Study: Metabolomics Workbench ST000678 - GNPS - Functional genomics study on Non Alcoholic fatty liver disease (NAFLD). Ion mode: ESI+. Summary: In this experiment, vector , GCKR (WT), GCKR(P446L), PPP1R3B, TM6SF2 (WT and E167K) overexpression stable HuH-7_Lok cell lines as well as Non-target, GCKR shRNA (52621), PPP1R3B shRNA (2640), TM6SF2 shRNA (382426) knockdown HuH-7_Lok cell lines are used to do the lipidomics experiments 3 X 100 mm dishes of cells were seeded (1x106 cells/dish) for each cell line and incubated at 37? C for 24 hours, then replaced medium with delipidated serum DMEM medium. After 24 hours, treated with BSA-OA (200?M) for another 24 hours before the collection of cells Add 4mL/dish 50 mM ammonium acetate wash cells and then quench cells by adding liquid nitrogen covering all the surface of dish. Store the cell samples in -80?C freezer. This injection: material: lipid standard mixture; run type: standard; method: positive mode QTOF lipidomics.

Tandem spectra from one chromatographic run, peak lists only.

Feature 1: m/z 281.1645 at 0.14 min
121.029 4
122.033 3
123.033 2
149.023 56
150.026 84
151.028 100
205.086 5
206.088 8
207.091 19
281.164 37

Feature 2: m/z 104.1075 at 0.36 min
58.066 18
59.073 2
59.897 1
60.081 28
104.105 100

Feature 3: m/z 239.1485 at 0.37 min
80.947 18
88.975 7
89.060 38
104.991 7
105.037 14
110.022 7
133.086 32
156.059 18
157.080 33
163.074 100
170.083 9
171.019 9
196.100 15
209.106 10
222.156 16
224.125 5
239.151 50

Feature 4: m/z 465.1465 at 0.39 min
104.993 5
186.995 18
301.140 100
465.146 16

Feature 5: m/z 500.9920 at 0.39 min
104.992 14
172.980 7
186.995 54
254.982 41
255.062 3
268.997 93
336.993 7
337.021 3
337.088 5
350.999 11
358.984 2
396.968 2
418.984 44
419.032 2
433.006 14
433.025 2
440.954 3
500.993 100

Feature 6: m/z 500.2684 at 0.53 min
86.071 2
88.113 11
105.069 11
111.092 2
113.072 2
114.091 10
121.066 10
147.076 2
175.130 3
267.116 7
374.968 6
374.982 2
387.180 67
440.103 10
465.195 3
483.231 4
483.347 13
500.270 100

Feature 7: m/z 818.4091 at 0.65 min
119.085 7
135.081 4
281.139 7
387.180 27
404.207 20
415.213 100
432.209 2
432.238 59
818.412 39

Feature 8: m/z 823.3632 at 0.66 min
409.163 26
437.190 100
823.363 38

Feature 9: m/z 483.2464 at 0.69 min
69.046 21
97.076 1
119.085 10
135.081 2
281.139 3
295.111 1
362.955 1
378.964 1
397.203 1
415.211 27
420.899 1
422.929 1
423.004 1
423.230 1
464.962 1
483.249 100

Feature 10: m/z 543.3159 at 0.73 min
87.056 15
128.118 13
129.102 100
129.136 13
230.249 24
231.256 6
272.881 2
316.929 3
415.202 6
416.965 4
437.192 40

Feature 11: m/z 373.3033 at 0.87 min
59.063 35
88.112 3
98.975 3
214.950 2
228.900 3
240.237 3
263.226 3
268.987 2
270.971 3
271.941 33
297.254 3
312.953 5
312.974 5
315.264 4
355.083 3
356.114 12
356.217 5
373.304 100

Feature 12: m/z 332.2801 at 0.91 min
109.100 7
121.100 11
135.116 43
142.085 8
149.059 14
149.132 11
153.124 19
191.178 100
207.033 42
209.191 14
223.063 59
270.239 7
281.049 23
297.080 16
297.242 18
315.150 10
315.176 10
332.279 65
